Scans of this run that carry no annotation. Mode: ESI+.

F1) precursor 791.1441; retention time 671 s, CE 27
133.0851;100
135.8763;56
146.9882;70
184.0721;800
185.0755;296
186.0762;355
187.0795;192
188.0806;65
197.0794;1000
197.8440;75
201.8773;65
361.2939;66
402.2830;66
478.3273;100
502.3267;179
504.3405;109
601.5155;81
603.5305;65
604.5323;173
605.5383;468
606.5414;104
649.5108;66

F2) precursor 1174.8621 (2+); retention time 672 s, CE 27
86.0959;68
146.9808;106
173.4994;35
184.0720;1000
185.0755;34
597.4808;77
623.4966;163
624.4998;42
721.4716;76
747.4885;136
748.4931;49
758.5640;58
780.5455;124
781.5490;54
784.5799;115
785.5822;44
806.5613;226
807.5650;82

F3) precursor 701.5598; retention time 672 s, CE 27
184.0720;1000

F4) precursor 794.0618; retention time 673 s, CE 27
86.0960;260
146.9808;1000
184.0721;151
465.2334;56
575.4997;138
576.5018;54
597.4812;533
598.4847;191
601.5163;145
602.5190;48
604.5330;93
623.4971;533
624.4998;199
721.4724;226
722.4749;78
747.4880;173
748.4924;55
780.5454;146
781.5466;57

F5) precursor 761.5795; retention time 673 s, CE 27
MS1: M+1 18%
86.0960;34
184.0722;1000
185.0756;350
186.0764;251
187.0798;30

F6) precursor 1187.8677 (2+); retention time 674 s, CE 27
86.0959;76
146.9808;105
173.5039;31
184.0721;1000
185.0757;34
601.5151;42
623.4969;257
624.4999;82
747.4887;225
748.4927;77
784.5801;195
785.5835;65
806.5615;369
807.5657;154

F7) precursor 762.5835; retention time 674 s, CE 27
86.0959;35
184.0721;1000
185.0756;413
186.0764;435
187.0799;102
762.5756;31

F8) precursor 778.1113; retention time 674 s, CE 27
86.0960;123
184.0720;1000
379.2746;133
407.6715;118
421.4351;141
463.1200;128
466.1785;122
593.4534;152
595.4672;170
610.5834;142
750.0300;139

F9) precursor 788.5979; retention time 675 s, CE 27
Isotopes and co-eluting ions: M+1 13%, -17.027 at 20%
86.0960;43
184.0721;1000
185.0756;422
186.0764;416
187.0799;97
603.5306;279

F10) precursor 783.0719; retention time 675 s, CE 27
86.0960;39
184.0721;1000

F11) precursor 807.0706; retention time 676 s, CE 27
86.0960;161
146.9808;679
601.5152;241
602.5184;46
623.4969;1000
624.5003;217
747.4888;302
748.4922;80

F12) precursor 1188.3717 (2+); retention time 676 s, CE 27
86.0960;85
146.9808;112
173.5039;52
184.0720;1000
185.0756;60
601.5154;39
623.4965;205
624.5000;121
747.4887;153
748.4914;97
784.5797;151
785.5829;115
806.5611;260
807.5646;196
808.5693;42

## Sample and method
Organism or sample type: Helicoverpa armigera
Instrument: Thermo Fusion Tribrid Orbitrap
Treatment: artificial diet (control)
Medium: artificial diet
Time: late response (48 h)
Method: positive mode
Material: whole larvae
Sample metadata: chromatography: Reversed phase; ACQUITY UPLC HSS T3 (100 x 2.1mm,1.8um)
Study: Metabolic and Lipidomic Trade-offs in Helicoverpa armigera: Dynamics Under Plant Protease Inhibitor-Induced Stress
